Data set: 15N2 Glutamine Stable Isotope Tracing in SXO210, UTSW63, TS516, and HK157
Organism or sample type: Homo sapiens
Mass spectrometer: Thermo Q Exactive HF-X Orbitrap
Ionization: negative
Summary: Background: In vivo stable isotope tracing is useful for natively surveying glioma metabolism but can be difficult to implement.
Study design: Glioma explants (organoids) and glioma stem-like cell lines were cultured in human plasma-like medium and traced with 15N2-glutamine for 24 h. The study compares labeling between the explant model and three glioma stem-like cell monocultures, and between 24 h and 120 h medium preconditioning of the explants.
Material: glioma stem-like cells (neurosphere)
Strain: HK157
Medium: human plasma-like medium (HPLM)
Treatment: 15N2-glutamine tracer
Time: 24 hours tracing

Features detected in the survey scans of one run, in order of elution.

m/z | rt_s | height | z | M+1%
135.031 | 685 | 3.6e4 | - | -
254.961 | 686 | 8.5e4 | - | -
76.970 | 687 | 1.6e5 | - | -
224.848 | 687 | 6.1e4 | - | -
140.986 | 687 | 5.4e4 | - | -
168.994 | 687 | 4.0e4 | - | -
181.009 | 688 | 2.8e5 | - | -
188.970 | 688 | 1.7e5 | - | -
96.977 | 688 | 4.5e4 | - | -
321.037 | 688 | 4.1e4 | - | -
161.959 | 690 | 2.2e5 | - | -
246.981 | 690 | 1.9e5 | - | -
168.993 | 690 | 5.7e4 | - | -
292.946 | 690 | 4.4e4 | - | -
238.910 | 690 | 3.6e4 | - | -
168.985 | 692 | 8.3e4 | - | -
522.980 | 692 | 4.6e4 | - | -
521.983 | 693 | 7.6e4 | - | -
384.960 | 693 | 6.6e4 | - | -
101.079 | 693 | 3.7e4 | - | -
94.993 | 694 | 1.7e5 | - | -
178.972 | 694 | 5.8e4 | - | -
141.048 | 696 | 4.2e4 | - | -
156.991 | 697 | 7.7e5 | - | -
141.020 | 697 | 4.0e4 | - | -
169.031 | 698 | 8.6e4 | - | -
384.951 | 698 | 5.5e4 | - | -
194.856 | 698 | 5.3e4 | - | -
119.059 | 698 | 4.7e4 | - | -
165.040 | 698 | 3.5e4 | - | -
580.023 | 699 | 1.1e5 | - | -
168.949 | 699 | 9.1e4 | - | -
116.905 | 699 | 6.6e4 | - | -
384.834 | 699 | 5.1e4 | - | -
203.021 | 700 | 2.1e5 | 1 | 10
579.027 | 700 | 1.4e5 | - | -
146.046 | 700 | 3.6e4 | - | -
452.884 | 700 | 3.5e4 | - | -
159.031 | 701 | 6.8e4 | - | -
89.014 | 701 | 4.7e4 | - | -
194.900 | 701 | 3.6e4 | - | -
116.951 | 703 | 7.4e4 | - | -
194.955 | 703 | 6.8e4 | - | -
178.972 | 704 | 7.3e4 | - | -
116.025 | 705 | 1.9e5 | - | -
328.984 | 705 | 8.6e4 | - | -
338.988 | 705 | 6.6e4 | - | -
224.849 | 705 | 5.9e4 | - | -
101.042 | 705 | 3.8e4 | - | -
384.831 | 706 | 6.0e4 | - | -
140.986 | 706 | 5.2e4 | - | -
426.961 | 706 | 4.6e4 | - | -
384.986 | 706 | 4.5e4 | - | -
154.947 | 707 | 4.9e5 | - | -
194.900 | 707 | 4.7e4 | - | -
213.085 | 710 | 5.2e4 | - | -
131.082 | 711 | 1.2e5 | - | -
223.020 | 712 | 9.7e4 | - | -
230.032 | 712 | 5.9e4 | - | -
99.009 | 712 | 4.8e4 | - | -
168.985 | 713 | 6.7e4 | - | -
141.048 | 713 | 4.7e4 | - | -
112.004 | 713 | 3.6e4 | - | -
126.905 | 713 | 3.4e4 | - | -
194.903 | 714 | 1.2e5 | - | -
96.977 | 714 | 4.6e4 | - | -
282.957 | 715 | 3.7e4 | - | -
116.925 | 717 | 5.4e4 | - | -
137.003 | 718 | 6.3e5 | - | -
356.898 | 718 | 5.3e4 | - | -
101.079 | 718 | 3.3e4 | - | -
360.932 | 720 | 7.4e4 | - | -
146.966 | 720 | 4.6e4 | - | -
119.037 | 721 | 3.6e4 | - | -
116.925 | 722 | 7.0e4 | - | -
168.986 | 722 | 6.7e4 | - | -
360.989 | 722 | 4.0e4 | - | -
99.020 | 722 | 3.5e4 | - | -
169.031 | 724 | 9.3e4 | - | -
351.860 | 724 | 6.9e4 | - | -
538.860 | 724 | 4.2e4 | - | -
224.847 | 725 | 7.6e4 | - | -
274.887 | 725 | 4.3e4 | - | -
428.837 | 725 | 3.7e4 | - | -
352.857 | 725 | 3.3e4 | - | -
116.921 | 726 | 3.4e4 | - | -
139.975 | 726 | 3.3e4 | - | -
192.911 | 727 | 5.8e5 | - | -
136.891 | 727 | 1.7e5 | - | -
194.856 | 727 | 1.4e5 | - | -
99.926 | 727 | 1.2e5 | - | -
116.926 | 727 | 1.0e5 | - | -
316.890 | 727 | 8.0e4 | - | -
143.991 | 727 | 6.0e4 | - | -
410.987 | 727 | 5.1e4 | - | -
385.114 | 727 | 5.0e4 | - | -
140.986 | 727 | 4.8e4 | - | -
194.921 | 727 | 3.4e4 | - | -
274.880 | 728 | 1.5e5 | - | -
176.895 | 728 | 8.1e4 | - | -
138.910 | 728 | 6.0e4 | - | -
125.001 | 728 | 3.7e4 | - | -
73.041 | 728 | 3.5e4 | - | -
158.970 | 729 | 9.7e4 | - | -
115.921 | 729 | 5.2e4 | - | -
212.021 | 731 | 7.6e5 | - | -
114.934 | 731 | 5.6e5 | - | -
118.927 | 731 | 2.8e5 | - | -
278.981 | 731 | 1.4e5 | - | -
99.926 | 731 | 1.2e5 | - | -
178.972 | 731 | 7.1e4 | - | -
135.894 | 731 | 6.4e4 | - | -
263.012 | 731 | 5.8e4 | - | -
236.887 | 731 | 5.5e4 | - | -
488.905 | 731 | 3.8e4 | - | -
134.894 | 732 | 5.4e5 | - | -
270.888 | 732 | 1.2e5 | - | -
408.891 | 732 | 4.8e4 | - | -
116.904 | 733 | 1.8e5 | - | -
116.951 | 733 | 1.7e5 | - | -
216.853 | 733 | 7.3e4 | - | -
116.935 | 733 | 4.7e4 | - | -
273.883 | 734 | 4.7e5 | - | -
350.860 | 734 | 2.9e5 | - | -
114.980 | 734 | 9.7e4 | - | -
102.064 | 735 | 1.1e5 | - | -
384.834 | 735 | 5.2e4 | - | -
294.831 | 735 | 3.3e4 | - | -
165.019 | 736 | 7.1e5 | - | -
118.932 | 736 | 8.4e4 | - | -
384.959 | 736 | 7.9e4 | - | -
220.913 | 736 | 5.9e4 | - | -
309.170 | 736 | 4.2e4 | - | -
114.934 | 738 | 5.4e5 | - | -
116.931 | 738 | 8.0e4 | - | -
96.977 | 738 | 5.0e4 | - | -
168.994 | 739 | 4.9e4 | - | -
440.883 | 739 | 4.2e4 | - | -
168.948 | 740 | 9.4e4 | - | -
140.985 | 741 | 5.5e4 | - | -
119.031 | 741 | 4.2e4 | - | -
137.024 | 741 | 3.7e4 | - | -
610.799 | 741 | 3.5e4 | - | -
168.986 | 742 | 9.4e4 | - | -
119.011 | 742 | 4.6e4 | - | -
276.943 | 742 | 3.8e4 | - | -
146.987 | 743 | 4.1e4 | - | -
385.109 | 745 | 5.8e4 | - | -
368.976 | 745 | 3.6e4 | - | -
101.079 | 745 | 3.4e4 | - | -
433.015 | 745 | 3.4e4 | - | -
168.985 | 747 | 7.8e4 | - | -
384.960 | 747 | 6.4e4 | - | -
115.015 | 747 | 3.3e4 | - | -
141.013 | 748 | 3.7e4 | - | -
112.937 | 749 | 2.7e5 | - | -
101.042 | 749 | 3.5e4 | - | -
114.934 | 752 | 2.1e5 | - | -
194.908 | 753 | 1.6e5 | - | -
176.010 | 753 | 1.5e5 | - | -
169.030 | 753 | 7.9e4 | - | -
144.975 | 753 | 6.3e4 | - | -
178.972 | 753 | 6.1e4 | - | -
184.938 | 754 | 5.2e4 | - | -
174.962 | 754 | 3.4e4 | - | -
99.009 | 759 | 4.8e4 | - | -
384.989 | 759 | 3.5e4 | - | -
448.858 | 761 | 3.4e4 | - | -
141.020 | 761 | 3.4e4 | - | -
168.993 | 762 | 4.0e4 | - | -
105.019 | 762 | 3.9e4 | - | -
169.031 | 763 | 8.1e4 | - | -
385.114 | 763 | 5.3e4 | - | -
119.037 | 765 | 4.5e4 | - | -
224.846 | 767 | 6.3e4 | - | -
195.905 | 768 | 7.2e5 | - | -
204.005 | 768 | 5.6e5 | 1 | 11
160.015 | 768 | 3.7e5 | 1 | 7
117.009 | 768 | 9.2e4 | - | -
408.906 | 768 | 4.2e4 | - | -
237.124 | 768 | 3.7e4 | - | -
461.990 | 769 | 6.7e4 | - | -
139.007 | 769 | 6.2e4 | - | -
343.041 | 769 | 6.1e4 | - | -
417.956 | 769 | 4.0e4 | - | -
342.044 | 770 | 5.8e5 | - | -
240.051 | 770 | 4.9e5 | 1 | 15
110.024 | 770 | 3.2e5 | - | -
364.026 | 770 | 1.9e5 | 1 | 12
194.903 | 770 | 1.1e5 | - | -
440.008 | 770 | 6.4e4 | - | -
241.048 | 770 | 5.9e4 | - | -
492.866 | 770 | 5.5e4 | - | -
419.988 | 770 | 4.3e4 | - | -
191.023 | 770 | 4.1e4 | - | -
146.046 | 770 | 4.1e4 | - | -
111.022 | 770 | 3.7e4 | - | -
339.199 | 770 | 3.7e4 | - | -
535.995 | 770 | 3.6e4 | - | -
321.059 | 772 | 2.6e5 | 1 | 10
358.018 | 772 | 2.5e5 | 1 | 14
303.049 | 772 | 1.6e5 | - | -
380.000 | 772 | 1.5e5 | - | -
401.982 | 772 | 1.1e5 | - | -
284.041 | 772 | 9.8e4 | - | -
196.061 | 772 | 8.7e4 | - | -
224.847 | 772 | 5.9e4 | - | -
216.051 | 772 | 5.6e4 | - | -
294.993 | 772 | 5.4e4 | - | -
194.856 | 772 | 4.9e4 | - | -
116.905 | 772 | 4.2e4 | - | -
119.011 | 772 | 3.8e4 | - | -
390.888 | 772 | 3.8e4 | - | -
142.929 | 773 | 1.2e5 | - | -
159.527 | 773 | 1.2e5 | - | -
88.988 | 773 | 7.5e4 | - | -
386.008 | 773 | 7.4e4 | - | -
174.992 | 773 | 5.6e4 | - | -
483.985 | 773 | 4.3e4 | - | -
499.959 | 773 | 3.9e4 | - | -
87.045 | 774 | 4.8e5 | - | -
111.009 | 774 | 2.1e5 | - | -
343.047 | 774 | 6.6e4 | - | -
96.977 | 775 | 4.3e4 | - | -
119.059 | 776 | 4.6e4 | - | -
654.846 | 776 | 3.4e4 | - | -
145.098 | 777 | 4.1e5 | 1 | 7
227.101 | 779 | 1.4e5 | - | -
110.940 | 779 | 1.1e5 | - | -
168.993 | 779 | 4.8e4 | - | -
168.986 | 780 | 4.9e4 | - | -
136.943 | 781 | 1.9e5 | - | -
211.939 | 782 | 4.6e4 | - | -
325.161 | 782 | 4.3e4 | - | -
227.913 | 784 | 6.5e4 | - | -
140.986 | 784 | 4.3e4 | - | -
116.071 | 786 | 3.6e4 | - | -
292.945 | 786 | 3.4e4 | - | -
168.949 | 787 | 7.8e4 | - | -
384.834 | 787 | 5.0e4 | - | -
384.988 | 787 | 4.1e4 | - | -
96.977 | 787 | 4.0e4 | - | -
141.048 | 787 | 3.9e4 | - | -
73.018 | 787 | 3.3e4 | - | -
154.947 | 789 | 4.5e5 | - | -
94.993 | 789 | 4.0e5 | - | -
164.011 | 789 | 4.3e4 | - | -
214.926 | 789 | 3.5e4 | - | -
132.982 | 789 | 3.3e4 | - | -
510.875 | 791 | 6.0e4 | - | -
384.986 | 791 | 4.7e4 | - | -
292.916 | 791 | 4.3e4 | - | -
156.991 | 796 | 7.1e5 | - | -
146.966 | 797 | 3.3e4 | - | -
410.987 | 798 | 3.9e4 | - | -
452.884 | 801 | 5.3e4 | - | -
94.993 | 802 | 4.5e5 | - | -
370.881 | 802 | 2.4e5 | - | -
311.914 | 802 | 5.5e4 | - | -
385.115 | 802 | 4.6e4 | - | -
156.944 | 802 | 3.7e4 | - | -
392.863 | 803 | 4.2e4 | - | -
312.911 | 803 | 3.9e4 | - | -
103.040 | 803 | 3.9e4 | - | -
135.045 | 804 | 3.5e4 | - | -
156.991 | 805 | 7.1e5 | - | -
141.013 | 808 | 4.6e4 | - | -
168.994 | 809 | 4.2e4 | - | -
173.104 | 810 | 3.3e5 | 1 | 10
434.928 | 810 | 6.8e4 | - | -
151.061 | 811 | 8.7e4 | - | -
255.107 | 811 | 8.1e4 | - | -
73.018 | 811 | 3.5e4 | - | -
115.003 | 811 | 3.5e4 | - | -
162.982 | 812 | 4.2e4 | - | -
131.082 | 814 | 8.3e4 | - | -
285.989 | 814 | 3.7e4 | - | -
217.029 | 816 | 1.9e5 | - | -
194.956 | 816 | 3.5e4 | - | -
313.931 | 817 | 5.9e4 | - | -
238.891 | 818 | 1.7e5 | - | -
196.970 | 818 | 1.2e5 | - | -
588.817 | 818 | 4.8e4 | - | -
292.904 | 819 | 5.7e4 | - | -
550.861 | 819 | 5.4e4 | - | -
260.873 | 819 | 3.5e4 | - | -
168.949 | 821 | 8.3e4 | - | -
384.833 | 821 | 5.0e4 | - | -
154.965 | 821 | 3.4e4 | - | -
155.004 | 822 | 7.7e4 | - | -
179.009 | 822 | 3.9e4 | - | -
101.080 | 822 | 3.3e4 | - | -
388.891 | 823 | 2.7e5 | - | -
76.970 | 823 | 1.1e5 | - | -
426.901 | 823 | 3.5e4 | - | -
194.909 | 825 | 4.1e4 | - | -
310.914 | 826 | 2.9e5 | - | -
353.924 | 826 | 3.8e4 | - | -
146.046 | 828 | 3.4e4 | - | -
217.029 | 829 | 2.2e5 | - | -
352.883 | 829 | 3.7e4 | - | -
286.912 | 830 | 9.3e4 | - | -
96.977 | 830 | 4.6e4 | - | -
194.909 | 830 | 4.0e4 | - | -
137.035 | 830 | 3.5e4 | - | -
384.959 | 831 | 6.8e4 | - | -
168.993 | 831 | 5.1e4 | - | -
138.007 | 831 | 3.9e4 | - | -
234.921 | 832 | 4.1e4 | - | -
119.011 | 833 | 4.5e4 | - | -
156.991 | 837 | 7.3e5 | - | -
572.843 | 837 | 1.1e5 | - | -
122.024 | 837 | 8.2e4 | - | -
181.018 | 837 | 4.2e4 | - | -
119.036 | 837 | 3.9e4 | - | -
224.844 | 838 | 5.6e4 | - | -
178.972 | 838 | 4.9e4 | - | -
297.153 | 838 | 3.5e4 | - | -
396.888 | 839 | 6.2e4 | - | -
224.846 | 839 | 4.9e4 | - | -
654.846 | 839 | 3.5e4 | - | -
76.970 | 840 | 1.1e5 | - | -
96.977 | 840 | 4.1e4 | - | -
200.912 | 842 | 4.1e4 | - | -
274.947 | 843 | 6.8e4 | - | -
156.991 | 844 | 7.1e5 | - | -
217.029 | 844 | 1.9e5 | - | -
438.899 | 844 | 8.1e4 | - | -
407.901 | 845 | 2.7e5 | - | -
124.040 | 845 | 7.9e4 | - | -
164.011 | 845 | 4.8e4 | - | -
119.059 | 845 | 4.4e4 | - | -
194.910 | 846 | 4.7e4 | - | -
126.905 | 846 | 3.8e4 | - | -
330.929 | 846 | 3.5e4 | - | -
191.023 | 846 | 3.4e4 | - | -
454.873 | 847 | 5.5e4 | - | -
250.947 | 849 | 5.6e5 | - | -
208.934 | 849 | 4.5e5 | - | -
172.970 | 849 | 3.5e5 | - | -
154.959 | 849 | 2.5e5 | - | -
474.866 | 849 | 1.3e5 | - | -
556.869 | 849 | 8.3e4 | - | -
251.947 | 849 | 6.7e4 | - | -
101.042 | 849 | 3.6e4 | - | -
99.006 | 851 | 5.4e5 | - | -
252.944 | 851 | 5.8e4 | - | -
526.848 | 851 | 4.8e4 | - | -
76.970 | 852 | 1.0e5 | - | -
412.862 | 852 | 6.0e4 | - | -
372.878 | 852 | 4.0e4 | - | -
120.972 | 853 | 6.4e4 | - | -
155.004 | 854 | 8.6e4 | - | -
305.023 | 854 | 4.4e4 | - | -
118.993 | 854 | 4.0e4 | - | -
119.037 | 854 | 3.3e4 | - | -
330.921 | 856 | 1.5e5 | - | -
232.937 | 856 | 1.3e5 | - | -
432.898 | 856 | 4.8e4 | - | -
354.921 | 856 | 3.9e4 | - | -
378.932 | 856 | 3.4e4 | - | -
94.993 | 857 | 5.3e5 | - | -
392.917 | 857 | 1.1e5 | - | -
164.011 | 858 | 4.5e4 | - | -
135.945 | 859 | 3.1e5 | - | -
140.986 | 859 | 5.7e4 | - | -
73.018 | 859 | 3.8e4 | - | -
238.993 | 860 | 5.8e4 | - | -
109.040 | 860 | 4.3e4 | - | -
76.970 | 862 | 1.0e5 | - | -
288.909 | 862 | 5.1e4 | - | -
141.048 | 862 | 4.5e4 | - | -
370.935 | 863 | 7.0e4 | - | -
488.905 | 863 | 4.1e4 | - | -
352.925 | 864 | 1.4e5 | - | -
389.891 | 864 | 6.5e4 | - | -
448.871 | 864 | 6.4e4 | - | -
534.887 | 864 | 5.4e4 | - | -
196.904 | 864 | 4.3e4 | - | -
191.023 | 864 | 4.0e4 | - | -
194.909 | 864 | 3.9e4 | - | -
96.977 | 864 | 3.5e4 | - | -
256.991 | 865 | 3.7e5 | - | -
217.029 | 865 | 1.9e5 | - | -
410.928 | 865 | 6.9e4 | - | -
299.002 | 865 | 6.6e4 | - | -
263.035 | 865 | 6.0e4 | - | -
371.880 | 866 | 6.3e4 | - | -
237.091 | 866 | 4.0e4 | - | -
171.066 | 866 | 3.6e4 | - | -
236.105 | 866 | 3.6e4 | - | -
294.993 | 866 | 3.3e4 | - | -
156.991 | 867 | 7.1e5 | 1 | 5
201.025 | 867 | 1.1e5 | 1 | 16
470.894 | 867 | 1.0e5 | - | -
209.934 | 867 | 5.0e4 | - | -
237.124 | 867 | 4.1e4 | - | -
566.840 | 867 | 3.7e4 | - | -
179.059 | 867 | 3.4e4 | - | -
329.924 | 869 | 1.8e5 | - | -
